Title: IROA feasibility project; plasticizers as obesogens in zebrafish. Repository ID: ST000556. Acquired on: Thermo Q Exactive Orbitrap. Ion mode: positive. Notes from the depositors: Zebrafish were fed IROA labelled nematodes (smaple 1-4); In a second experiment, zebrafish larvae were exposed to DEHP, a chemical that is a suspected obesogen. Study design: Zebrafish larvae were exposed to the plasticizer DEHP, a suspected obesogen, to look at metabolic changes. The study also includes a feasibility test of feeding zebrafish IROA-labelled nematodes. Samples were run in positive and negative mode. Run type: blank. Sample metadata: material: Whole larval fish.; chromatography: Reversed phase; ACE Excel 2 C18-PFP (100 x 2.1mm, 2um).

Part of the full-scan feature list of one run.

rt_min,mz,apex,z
10.01,103.054,3.7e4,-
10.01,904.314,3.6e4,-
10.02,88.023,3.0e5,-
10.02,150.523,1.8e5,-
10.02,164.028,8.1e4,-
10.02,155.023,6.9e4,-
10.02,323.054,5.2e4,-
10.02,414.138,5.1e4,-
10.02,277.027,5.0e4,-
10.02,98.097,4.0e4,-
10.02,152.561,2.2e5,-
10.02,327.192,1.1e5,1
10.02,175.536,1.1e5,-
10.02,164.069,9.5e4,-
10.02,143.031,8.1e4,-
10.02,143.555,5.4e4,-
10.02,183.018,4.3e4,-
10.02,97.029,4.1e4,-
10.02,154.042,3.7e4,-
10.02,402.131,1.1e5,1
10.02,205.097,5.4e4,-
10.02,73.532,5.2e4,-
10.03,90.507,6.7e4,-
10.03,131.523,3.5e4,-
10.03,252.156,9.6e4,-
10.03,209.115,6.3e4,-
10.03,186.148,5.7e4,-
10.03,89.507,1.8e5,-
10.03,139.018,1.7e5,-
10.04,230.175,2.2e5,1
10.04,212.164,1.3e5,1
10.04,77.999,4.2e4,-
10.04,169.122,1.8e5,-
10.04,265.081,8.9e4,1
10.04,187.133,6.4e4,-
10.04,184.123,5.4e4,-
10.05,155.106,1.3e5,1
10.05,116.071,4.3e4,-
10.06,162.076,1.8e5,1
10.07,349.257,4.1e4,-
10.07,90.550,6.2e4,-
10.07,94.521,5.2e4,-
10.07,195.161,3.9e4,-
10.08,263.162,1.3e5,1
10.08,216.195,8.6e4,-
10.08,238.177,7.1e4,-
10.08,353.221,6.9e4,1
10.08,70.514,3.7e4,-
10.08,191.104,1.9e5,-
10.08,223.169,1.5e5,-
10.08,95.044,1.1e5,-
10.08,73.532,6.4e4,-
10.08,158.190,4.5e4,-
10.08,318.190,4.4e4,-
10.08,260.185,3.7e4,-
10.09,237.109,2.2e5,1
10.09,232.154,8.7e4,1
10.09,215.127,7.1e4,-
10.09,97.065,5.2e4,-
10.09,89.507,1.7e5,-
10.09,83.517,7.2e4,-
10.09,144.992,4.7e4,-
10.09,183.101,4.3e4,-
10.09,130.509,4.0e4,-
10.10,323.145,1.1e5,-
10.10,307.091,8.1e4,1
10.10,90.503,7.8e4,-
10.10,369.188,4.8e4,-
10.11,103.037,6.6e4,-
10.11,385.182,5.4e4,1
10.11,339.120,4.4e4,-
10.11,377.185,1.8e5,1
10.12,90.548,7.6e4,-
10.12,89.507,1.6e5,-
10.12,225.112,6.0e4,-
10.13,295.152,1.1e5,1
10.13,102.061,9.7e4,-
10.13,255.158,3.6e4,-
10.14,82.019,3.9e4,-
10.14,162.076,1.3e5,-
10.14,83.517,6.5e4,-
10.15,89.507,1.6e5,-
10.16,256.154,4.4e4,-
10.16,318.190,4.8e4,1
10.17,323.145,1.5e5,1
10.17,353.156,4.9e4,-
10.17,339.120,4.2e4,-
10.18,311.145,2.3e5,1
10.18,171.006,3.6e4,-
10.18,90.504,6.9e4,-
10.19,213.146,2.9e5,1
10.19,191.164,2.6e5,1
10.19,83.517,6.7e4,-
10.19,90.550,5.2e4,-
10.19,381.187,5.1e4,-
10.19,353.193,5.5e4,-
10.19,115.112,3.7e4,-
10.21,361.189,3.6e4,-
10.21,114.017,4.6e4,-
10.22,82.022,1.9e5,-
10.22,90.521,7.7e4,-
10.22,96.526,4.3e4,-
10.22,255.944,3.7e4,-
10.23,130.522,4.9e4,-
10.23,171.138,5.1e4,-
10.23,106.029,5.0e4,-
10.23,97.534,4.4e4,-
10.23,123.040,4.2e4,-
10.24,89.507,1.6e5,-
10.24,369.189,8.1e4,1
10.24,83.517,6.8e4,-
10.24,349.257,4.4e4,-
10.25,173.117,4.1e4,-
10.26,90.549,7.0e4,-
10.26,73.532,6.5e4,-
10.26,99.014,6.1e4,-
10.26,313.162,5.4e4,-
10.26,337.162,5.4e4,1
10.27,156.042,1.4e5,-
10.27,90.507,6.5e4,-
10.27,216.195,4.2e4,-
10.28,90.506,6.7e4,-
10.28,397.183,4.7e4,-
10.29,73.532,6.4e4,-
10.29,162.008,4.1e4,-
10.30,295.151,8.0e4,1
10.30,221.092,6.9e4,-
10.30,73.532,6.4e4,-
10.30,239.164,5.7e4,1
10.30,82.019,3.7e4,-
10.31,119.086,7.2e4,-
10.32,165.091,4.5e4,-
10.32,279.156,3.9e4,-
10.33,147.080,4.0e4,-
10.34,306.190,4.0e4,1
10.34,327.121,3.7e4,-
10.34,89.507,1.6e5,-
10.35,500.379,1.1e5,1
10.35,73.532,7.1e4,-
10.35,83.517,7.1e4,-
10.35,90.507,6.6e4,-
10.35,227.128,5.7e4,-
10.35,237.147,4.8e4,-
10.35,171.138,4.0e4,-
10.35,483.351,3.7e4,1
10.36,89.507,1.6e5,-
10.36,102.061,9.5e4,-
10.36,90.549,7.7e4,-
10.36,211.133,5.6e4,-
10.36,353.155,4.0e4,-
10.38,277.130,7.6e4,1
10.38,261.087,4.9e4,-
10.38,269.135,4.7e4,-
10.39,381.188,9.2e4,1
10.39,102.008,9.7e4,-
10.39,387.274,7.5e4,1
10.39,317.150,5.6e4,1
10.40,427.264,7.3e4,1
10.40,90.521,4.7e4,-
10.41,291.217,1.4e5,1
10.41,152.947,6.2e4,-
10.41,311.146,1.9e5,1
10.41,313.199,1.1e5,1
10.41,308.243,7.8e4,1
10.41,306.190,3.7e4,-
10.42,99.014,6.0e4,-
10.42,258.169,6.0e4,1
10.42,263.125,3.8e4,-
10.43,83.517,7.1e4,-
10.43,113.017,4.7e4,-
10.43,89.507,1.5e5,-
10.43,241.143,3.9e4,-
10.43,157.122,4.2e4,-
10.45,217.143,1.7e5,1
10.45,199.133,9.5e4,1
10.45,169.075,8.5e4,2
10.45,311.182,4.9e4,-
10.45,293.135,4.7e4,-
10.45,102.509,3.7e4,-
10.45,153.127,3.6e4,-
10.45,90.507,6.1e4,-
10.46,369.189,1.5e5,1
10.46,237.109,5.8e4,-
10.46,123.080,1.6e5,-
10.47,181.122,6.9e4,1
10.47,186.019,6.7e4,-
10.47,299.109,3.9e4,-
10.47,144.138,4.5e4,-
10.48,427.264,2.8e5,1
10.48,222.120,5.6e4,2
10.48,405.285,1.8e5,1
10.48,387.274,9.9e4,1
10.48,102.061,8.7e4,-
10.48,83.517,7.3e4,-
10.48,295.152,7.2e4,1
10.48,242.632,6.9e4,2
10.48,90.549,6.8e4,-
10.48,73.532,6.2e4,-
10.48,422.311,3.7e4,-
10.48,367.238,3.5e4,-
10.49,89.507,1.5e5,-
10.49,229.143,6.3e4,-
10.50,173.117,4.3e4,-
10.51,155.107,2.4e5,1
10.51,147.062,4.7e4,-
10.51,90.521,6.3e4,-
10.53,89.507,1.5e5,-
10.53,70.514,4.2e4,-
10.53,104.532,3.9e4,-
10.53,385.182,5.6e4,-
10.54,311.146,1.5e5,1
10.54,99.014,5.2e4,-
10.54,293.135,4.2e4,-
10.55,102.006,9.4e4,-
10.55,90.504,6.9e4,-
10.55,89.507,1.5e5,-
10.55,369.189,1.1e5,1
10.55,82.019,4.0e4,-
10.56,119.086,7.0e4,1
10.57,162.086,5.4e4,-
10.58,182.599,8.3e4,-
10.58,289.247,4.5e4,-
10.59,193.974,6.0e4,-
10.59,121.065,4.5e4,-
10.59,83.517,7.4e4,-
10.60,387.274,1.6e5,1
10.60,405.284,9.7e4,1
10.60,222.119,7.1e4,2
10.60,422.311,5.2e4,1
10.60,242.632,5.0e4,2
10.60,301.163,4.7e4,1
10.60,281.077,4.0e4,-
10.60,99.044,4.0e4,-
10.61,213.148,1.2e5,1
10.61,323.145,2.3e5,1
10.61,311.146,8.9e4,-
10.61,339.120,4.2e4,-
10.62,82.022,1.6e5,-
10.62,235.130,1.5e5,1
10.62,230.174,1.3e5,-
10.62,318.190,9.3e4,1
10.62,195.137,8.4e4,1
10.62,258.206,3.8e4,-
10.63,209.154,9.8e4,1
10.63,249.146,4.7e4,-
10.64,102.060,9.0e4,-
10.64,153.091,5.5e4,-
10.65,90.548,7.0e4,-
10.65,83.037,4.4e4,-
10.67,82.019,4.5e4,-
10.67,109.042,6.0e4,-
10.67,601.187,5.7e4,1
10.67,155.143,4.7e4,-
10.67,70.514,3.5e4,-
10.67,73.532,6.5e4,-
10.67,178.112,6.3e4,-
10.68,89.507,1.5e5,-
10.68,237.086,1.2e5,-
10.68,215.127,4.5e4,-
10.70,167.070,8.8e4,-
10.70,90.550,5.3e4,-
10.71,102.006,9.0e4,-
10.72,199.180,1.2e5,1
10.72,90.507,6.7e4,-
10.72,90.521,4.7e4,-
10.73,327.140,7.7e4,1
10.73,381.187,4.6e4,1
10.73,214.180,4.5e4,-
10.73,83.517,6.9e4,-
10.73,295.152,4.4e4,-
10.73,245.165,4.4e4,1
10.73,355.115,3.5e4,-
10.73,90.505,6.1e4,-
10.74,236.161,4.6e4,-
10.75,558.418,9.0e4,1
10.75,201.148,5.9e4,-
10.77,243.158,4.6e4,-
10.77,82.019,3.7e4,-
10.78,89.507,1.6e5,-
10.78,311.145,1.2e5,1
10.79,73.532,6.9e4,-
10.79,151.112,5.8e4,-
10.80,102.062,7.9e4,-
10.80,90.550,5.7e4,-
10.80,109.065,4.5e4,-
10.80,265.177,4.4e4,-
10.81,327.141,2.3e5,1
10.81,365.192,4.6e4,-
10.81,321.166,3.8e4,-
10.82,99.014,4.8e4,-
10.82,124.544,3.5e4,-
10.83,339.140,1.2e5,1
10.83,263.162,4.3e4,-
10.83,102.061,9.2e4,-
10.84,89.507,1.4e5,-
10.84,83.517,6.2e4,-
10.85,325.161,4.7e4,-
10.86,86.097,2.9e5,-
10.86,89.507,1.4e5,-
10.87,123.117,4.0e4,-
10.87,427.264,3.7e4,-
10.87,88.076,2.0e5,-
10.87,179.539,4.2e4,-
10.87,111.055,3.6e4,-
10.88,317.149,3.4e5,1
10.88,261.087,1.9e5,1
10.88,131.083,6.3e4,-
10.88,118.566,3.8e4,-
10.88,115.047,2.1e5,-
10.88,276.118,2.0e5,1
10.88,127.056,1.9e5,-
10.88,106.041,1.3e5,-
10.88,127.571,8.6e4,-
10.88,193.583,7.4e4,-
10.88,198.104,7.3e4,-
10.88,134.540,7.0e4,-
10.88,501.244,4.6e4,1
10.88,357.140,3.7e4,-
10.88,169.063,2.4e5,2
10.88,148.549,2.3e5,-
10.88,507.266,1.9e5,1
10.88,136.062,1.9e5,-
10.88,199.108,1.8e5,1
10.88,311.127,1.5e5,1
10.88,215.578,1.4e5,2
10.88,255.065,1.3e5,1
10.88,147.570,1.3e5,-
10.88,157.555,1.1e5,2
10.88,352.154,1.1e5,1
10.88,296.091,6.4e4,-
10.88,529.248,5.8e4,-
10.88,277.211,5.4e4,-
10.88,329.137,4.9e4,-
10.88,223.169,4.3e4,-
10.88,149.051,3.6e4,-
10.89,92.522,2.1e5,-
10.89,171.589,5.0e4,-
10.89,128.551,4.2e4,-
10.89,108.536,4.1e4,-
10.89,133.099,3.7e4,-
10.89,185.153,7.6e4,-
10.89,334.185,7.4e4,-
10.89,181.122,5.0e4,-
10.90,467.092,5.5e4,-
10.90,141.072,3.7e4,-
10.90,369.189,1.1e5,1
10.90,102.062,7.0e4,-
10.91,104.532,4.3e4,-
10.92,171.138,4.4e4,-
10.93,73.532,7.0e4,-
10.93,261.109,1.7e5,1
10.93,239.127,5.8e4,-
10.93,163.075,5.7e4,-
10.94,92.522,2.6e5,-
10.94,102.007,8.5e4,-
10.94,227.128,3.8e4,-
10.94,82.022,1.7e5,-
10.94,89.507,1.4e5,-
10.94,90.507,6.1e4,-
10.95,163.111,6.5e4,-
10.96,205.614,2.9e5,2
10.96,293.135,9.0e4,1
10.96,348.275,6.0e4,1
10.96,353.228,2.9e5,1
10.96,313.236,2.3e5,1
10.96,268.225,2.3e5,1
10.96,226.127,1.6e5,2
10.96,288.179,4.6e4,-
10.97,139.111,6.8e4,-
10.97,167.143,3.7e4,-
10.97,185.153,7.0e4,-
10.97,207.136,4.9e4,-
10.98,102.006,8.3e4,-
10.98,371.239,6.4e4,1
10.98,90.503,5.6e4,-
10.99,366.283,1.1e5,1
10.99,349.257,5.1e4,-
11.00,385.183,9.9e4,-
11.00,83.517,6.4e4,-
11.00,166.112,5.6e4,-
11.00,309.166,5.0e4,-
11.00,231.158,1.3e5,1
11.00,253.104,8.4e4,-
11.00,213.148,7.0e4,-
11.01,176.083,4.6e4,-
11.01,327.141,2.5e5,1
11.03,367.172,3.9e4,-
11.03,369.189,4.9e4,-
11.03,90.549,5.8e4,-
11.03,200.073,3.8e4,-
11.05,261.109,3.1e5,1
11.05,163.075,6.7e4,-
11.05,239.127,1.2e5,1
11.05,341.157,5.5e4,-
11.06,89.507,1.2e5,-
11.06,83.517,6.2e4,-
11.07,90.505,5.4e4,-
11.07,82.022,1.6e5,-
11.07,163.039,8.5e4,-
11.07,222.119,7.4e4,2
